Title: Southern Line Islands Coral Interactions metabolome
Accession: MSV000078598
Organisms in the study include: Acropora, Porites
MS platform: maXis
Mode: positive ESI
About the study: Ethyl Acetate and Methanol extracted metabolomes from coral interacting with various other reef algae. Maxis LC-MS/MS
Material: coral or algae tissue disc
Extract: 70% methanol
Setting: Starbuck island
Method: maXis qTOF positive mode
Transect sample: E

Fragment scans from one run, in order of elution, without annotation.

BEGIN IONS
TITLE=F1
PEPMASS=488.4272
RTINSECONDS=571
107.891 614
135.000 577
361.261 449
370.171 468
391.244 477
413.269 486
481.013 486
485.352 559
485.394 999
486.356 651
END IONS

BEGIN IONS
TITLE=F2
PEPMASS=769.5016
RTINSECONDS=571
103.027 225
184.074 999
226.949 724
269.230 241
327.202 266
362.931 412
491.252 262
519.299 229
767.513 462
767.644 462
END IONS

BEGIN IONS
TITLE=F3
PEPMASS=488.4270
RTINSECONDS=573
265.150 619
275.177 630
374.232 630
401.324 690
417.223 928
429.339 999
480.668 630
485.369 749
485.401 796
486.400 796
END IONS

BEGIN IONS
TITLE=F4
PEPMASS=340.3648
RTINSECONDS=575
90.975 766
95.093 699
97.106 699
109.104 766
123.112 732
133.101 732
177.135 999
186.180 816
190.976 716
304.038 699
END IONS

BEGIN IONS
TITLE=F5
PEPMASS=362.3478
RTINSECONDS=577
90.977 566
91.061 671
158.962 850
163.104 611
165.057 656
205.085 536
210.932 999
250.139 581
292.241 671
319.169 835
END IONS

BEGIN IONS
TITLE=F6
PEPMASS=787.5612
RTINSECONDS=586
157.096 380
195.001 331
263.118 337
300.005 331
305.098 398
307.149 331
466.533 999
709.383 509
727.520 374
785.600 484
END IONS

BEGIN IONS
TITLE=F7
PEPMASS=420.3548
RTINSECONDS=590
114.090 243
122.058 999
181.970 105
259.185 102
280.301 245
339.344 107
359.254 164
360.325 153
402.265 94
418.261 107
END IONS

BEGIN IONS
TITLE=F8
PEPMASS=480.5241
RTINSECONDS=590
125.099 213
226.251 273
254.287 999
256.267 667
258.282 335
305.307 185
376.694 223
464.518 493
465.526 447
478.534 629
END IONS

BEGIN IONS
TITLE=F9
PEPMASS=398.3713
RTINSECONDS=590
109.095 280
114.092 999
124.079 314
128.953 251
156.140 303
179.135 371
220.094 251
280.300 885
281.300 457
363.317 257
END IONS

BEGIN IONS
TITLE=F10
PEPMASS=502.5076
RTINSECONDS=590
136.043 585
163.079 780
221.147 597
238.819 632
257.138 746
260.141 597
359.253 735
390.271 999
445.276 654
499.384 620
END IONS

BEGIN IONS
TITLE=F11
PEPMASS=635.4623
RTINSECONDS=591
158.967 200
226.951 826
294.932 156
431.391 117
505.322 125
521.307 259
523.331 204
632.450 138
632.506 121
633.428 999
END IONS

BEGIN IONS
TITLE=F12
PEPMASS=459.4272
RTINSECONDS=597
109.098 416
207.135 591
229.123 487
252.127 368
277.131 400
346.154 408
441.240 455
457.285 791
457.352 999
457.403 799
END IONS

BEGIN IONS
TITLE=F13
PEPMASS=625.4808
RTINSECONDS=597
163.074 243
179.068 181
181.049 752
181.086 181
182.053 187
207.066 341
209.078 228
235.058 490
253.070 999
373.312 158
END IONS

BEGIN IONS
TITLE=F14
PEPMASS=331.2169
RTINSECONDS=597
123.087 807
182.097 850
183.065 956
187.113 850
225.917 914
240.270 999
273.166 871
275.155 787
276.274 956
297.213 787
END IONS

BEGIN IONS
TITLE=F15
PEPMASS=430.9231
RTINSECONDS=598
109.105 243
123.041 403
158.965 999
226.949 284
255.987 257
289.248 225
361.230 247
363.143 252
371.228 261
429.313 408
END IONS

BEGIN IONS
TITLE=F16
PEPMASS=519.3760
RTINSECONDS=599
137.134 453
387.325 354
407.238 625
408.245 489
451.255 354
461.314 359
481.508 359
516.441 827
517.386 781
517.451 999
END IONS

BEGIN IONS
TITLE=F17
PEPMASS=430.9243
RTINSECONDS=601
158.965 967
165.124 223
226.953 999
268.306 219
319.192 374
429.219 271
429.257 438
429.284 509
429.329 354
429.394 219
END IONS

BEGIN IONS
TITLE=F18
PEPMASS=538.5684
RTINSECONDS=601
254.284 224
282.316 221
492.549 559
493.559 300
494.564 100
495.263 128
536.313 172
536.417 91
536.463 91
536.574 999
END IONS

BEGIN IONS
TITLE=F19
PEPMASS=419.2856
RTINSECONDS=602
142.060 772
153.052 999
261.175 759
262.106 620
289.167 999
401.304 822
403.383 734
417.236 607
417.299 759
417.361 772
END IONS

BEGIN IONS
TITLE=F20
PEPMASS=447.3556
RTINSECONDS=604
109.100 674
113.060 430
133.083 739
149.023 617
289.248 479
389.264 463
445.275 999
445.330 910
445.340 503
445.360 577
END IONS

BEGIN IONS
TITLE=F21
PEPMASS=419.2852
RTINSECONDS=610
135.048 799
161.092 830
193.083 769
303.191 876
339.017 815
359.259 769
361.204 815
373.303 999
405.267 784
417.257 845
END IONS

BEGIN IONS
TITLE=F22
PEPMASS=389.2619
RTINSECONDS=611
166.079 735
184.896 694
283.130 652
311.300 735
330.211 638
331.188 721
333.165 999
345.217 638
359.201 680
387.245 638
END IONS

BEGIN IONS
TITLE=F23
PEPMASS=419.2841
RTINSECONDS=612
163.122 369
186.131 271
229.060 282
251.047 266
263.160 277
319.239 277
357.306 277
417.250 288
417.294 999
417.347 277
END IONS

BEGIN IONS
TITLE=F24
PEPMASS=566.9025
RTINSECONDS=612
158.966 315
226.950 999
282.310 303
510.551 159
520.576 148
563.371 268
564.369 338
565.290 122
565.341 144
565.401 185
END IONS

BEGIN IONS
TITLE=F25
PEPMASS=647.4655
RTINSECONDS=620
190.119 389
229.070 373
286.144 307
304.153 316
322.163 373
325.206 282
490.346 360
535.326 999
538.271 402
645.529 487
END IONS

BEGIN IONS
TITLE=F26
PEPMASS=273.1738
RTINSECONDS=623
123.119 980
146.092 845
148.115 941
159.980 845
189.163 999
198.130 711
199.075 576
219.097 634
230.798 115
END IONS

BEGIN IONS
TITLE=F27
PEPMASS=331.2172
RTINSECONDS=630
115.079 745
138.060 762
187.036 835
228.175 926
257.170 908
263.131 999
282.053 835
283.154 745
284.153 745
290.146 745
END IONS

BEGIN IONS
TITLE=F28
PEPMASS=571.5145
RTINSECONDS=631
178.981 328
185.109 311
226.955 422
349.149 300
499.447 461
535.249 339
551.411 394
568.484 328
569.434 544
569.490 999
END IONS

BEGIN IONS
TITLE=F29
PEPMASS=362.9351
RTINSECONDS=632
158.964 696
158.995 181
205.156 288
226.952 580
263.051 188
275.161 181
293.140 184
303.199 196
361.230 638
361.270 999
END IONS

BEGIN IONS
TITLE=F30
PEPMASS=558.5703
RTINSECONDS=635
151.077 566
216.918 594
294.176 537
332.232 575
337.161 594
449.289 961
493.380 999
555.825 547
556.396 641
556.470 585
END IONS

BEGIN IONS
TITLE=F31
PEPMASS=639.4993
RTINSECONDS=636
151.071 77
161.060 68
189.052 79
207.065 285
208.068 68
225.075 999
226.078 213
243.085 76
264.120 164
569.494 66
END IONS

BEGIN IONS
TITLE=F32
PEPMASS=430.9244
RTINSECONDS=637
123.042 572
137.134 343
158.967 999
226.951 923
233.117 442
277.148 450
372.188 397
375.216 618
387.278 412
429.296 404
END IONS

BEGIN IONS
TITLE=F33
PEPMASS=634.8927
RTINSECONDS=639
225.074 275
226.951 999
227.956 134
264.122 534
265.129 282
362.926 122
567.448 114
571.467 125
631.497 193
633.388 155
END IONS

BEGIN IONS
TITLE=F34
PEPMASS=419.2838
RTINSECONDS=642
158.965 554
171.061 554
196.032 609
291.112 521
331.181 587
333.162 521
377.265 760
401.297 587
417.259 999
417.367 837
END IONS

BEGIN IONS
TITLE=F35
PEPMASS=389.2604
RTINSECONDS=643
125.015 489
137.094 510
161.138 500
165.052 489
226.944 459
247.099 561
319.109 540
320.244 510
333.206 469
387.235 999
END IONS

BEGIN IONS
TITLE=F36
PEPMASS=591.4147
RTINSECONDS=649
265.178 610
277.141 338
283.194 518
529.428 420
538.590 369
588.492 507
588.523 333
589.443 999
589.498 676
591.413 640
END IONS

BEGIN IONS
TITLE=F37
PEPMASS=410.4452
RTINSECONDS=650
113.130 173
123.082 183
140.144 153
142.155 166
147.112 197
158.155 999
214.220 190
233.792 166
253.142 160
279.166 153
END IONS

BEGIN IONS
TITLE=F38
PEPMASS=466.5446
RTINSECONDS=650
99.084 305
109.106 260
194.089 361
235.124 265
237.149 350
251.123 276
401.140 299
407.194 271
463.316 401
464.297 999
END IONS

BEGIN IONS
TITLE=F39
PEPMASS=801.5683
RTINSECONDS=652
157.104 958
214.258 958
235.133 857
265.169 999
377.262 999
381.048 958
403.176 918
568.882 857
607.339 958
797.565 877
END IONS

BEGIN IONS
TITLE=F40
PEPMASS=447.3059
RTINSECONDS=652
217.119 282
291.215 272
345.184 277
357.228 277
389.245 288
391.280 320
423.827 272
445.262 402
445.326 575
445.360 999
END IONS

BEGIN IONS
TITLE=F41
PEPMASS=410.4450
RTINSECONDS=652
102.094 117
123.042 177
130.122 129
158.154 999
159.161 172
175.149 129
186.184 177
281.155 127
349.212 117
408.292 165
END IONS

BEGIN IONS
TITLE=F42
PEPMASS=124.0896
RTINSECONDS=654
92.053 287
94.063 279
106.065 999
107.071 983
108.071 356
121.093 364
122.093 341
END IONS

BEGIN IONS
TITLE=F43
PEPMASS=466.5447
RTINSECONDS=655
90.981 374
116.014 457
138.906 389
163.151 420
171.088 442
253.138 442
255.157 381
405.219 641
463.295 801
464.311 999
END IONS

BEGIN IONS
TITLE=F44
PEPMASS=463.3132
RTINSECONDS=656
158.111 366
158.971 406
199.095 366
252.272 340
375.289 487
401.264 346
461.262 620
461.287 733
461.328 999
461.359 460
END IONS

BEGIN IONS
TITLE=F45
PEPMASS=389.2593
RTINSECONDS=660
179.063 838
189.081 473
275.164 537
291.126 483
295.188 494
319.221 870
321.167 494
328.197 483
331.254 473
387.227 999
END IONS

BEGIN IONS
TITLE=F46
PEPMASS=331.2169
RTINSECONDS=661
119.104 476
122.077 523
123.113 500
129.997 999
156.103 488
163.145 500
222.202 678
255.170 511
312.119 488
329.186 488
END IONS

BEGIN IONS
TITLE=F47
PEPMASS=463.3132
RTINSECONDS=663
114.012 485
135.019 391
235.209 384
239.099 384
242.276 543
347.251 441
403.315 434
461.268 550
461.355 999
461.426 485
END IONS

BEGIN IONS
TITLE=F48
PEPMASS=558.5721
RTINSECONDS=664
158.961 641
175.136 487
216.922 617
226.959 796
332.265 430
359.156 528
429.286 487
489.210 544
555.468 528
556.470 999
END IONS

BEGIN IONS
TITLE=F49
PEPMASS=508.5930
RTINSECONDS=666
108.090 217
135.118 213
159.930 257
189.160 205
280.201 221
505.337 646
506.332 698
506.468 213
506.531 473
506.564 999
END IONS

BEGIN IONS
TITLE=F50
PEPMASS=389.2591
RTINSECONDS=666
123.050 437
149.022 466
165.086 392
184.071 377
205.114 414
216.106 377
274.118 466
307.732 429
313.203 622
387.234 999
END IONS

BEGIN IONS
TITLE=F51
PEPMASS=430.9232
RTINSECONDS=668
107.084 245
121.067 260
158.964 999
167.037 295
226.951 384
249.152 250
321.156 250
375.216 250
415.282 399
429.304 345
END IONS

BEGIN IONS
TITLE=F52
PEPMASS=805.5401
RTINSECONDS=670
226.954 432
295.173 267
380.245 241
431.198 232
494.567 473
495.567 294
551.375 254
802.952 232
803.565 999
803.621 415
END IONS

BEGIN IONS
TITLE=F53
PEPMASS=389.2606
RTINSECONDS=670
141.054 580
149.020 999
151.112 629
165.091 616
180.101 567
184.138 765
291.110 604
331.254 580
333.210 937
387.246 937
END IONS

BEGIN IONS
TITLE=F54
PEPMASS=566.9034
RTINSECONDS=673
123.143 103
158.965 458
193.051 103
226.952 999
227.955 194
282.324 95
520.576 127
563.369 120
564.378 377
565.358 105
END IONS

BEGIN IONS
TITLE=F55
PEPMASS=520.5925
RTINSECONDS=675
177.088 681
237.085 598
237.109 542
268.313 710
270.309 598
307.229 570
517.345 700
518.332 999
518.555 579
518.887 579
END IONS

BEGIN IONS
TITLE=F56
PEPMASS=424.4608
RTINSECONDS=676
54.936 310
126.134 304
132.968 329
188.909 298
200.200 999
228.227 484
256.252 323
291.151 310
339.246 335
422.288 354
END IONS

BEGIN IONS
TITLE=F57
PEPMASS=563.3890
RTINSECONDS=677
150.956 185
158.963 659
209.112 182
226.949 999
282.321 232
560.498 185
561.326 384
561.363 504
561.433 235
561.498 272
END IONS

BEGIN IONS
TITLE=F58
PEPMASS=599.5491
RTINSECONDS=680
109.106 480
177.098 428
226.955 413
254.280 413
303.154 413
493.547 646
596.387 511
596.588 661
597.447 706
597.521 999
END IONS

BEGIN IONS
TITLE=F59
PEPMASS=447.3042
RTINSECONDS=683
46.913 269
123.046 317
194.089 252
345.969 290
362.268 258
371.175 263
376.254 263
391.260 258
445.273 736
445.341 999
END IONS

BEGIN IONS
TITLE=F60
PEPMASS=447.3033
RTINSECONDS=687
111.008 308
205.159 292
207.099 351
235.126 286
349.237 330
425.520 292
445.223 313
445.292 999
445.326 680
445.368 794
END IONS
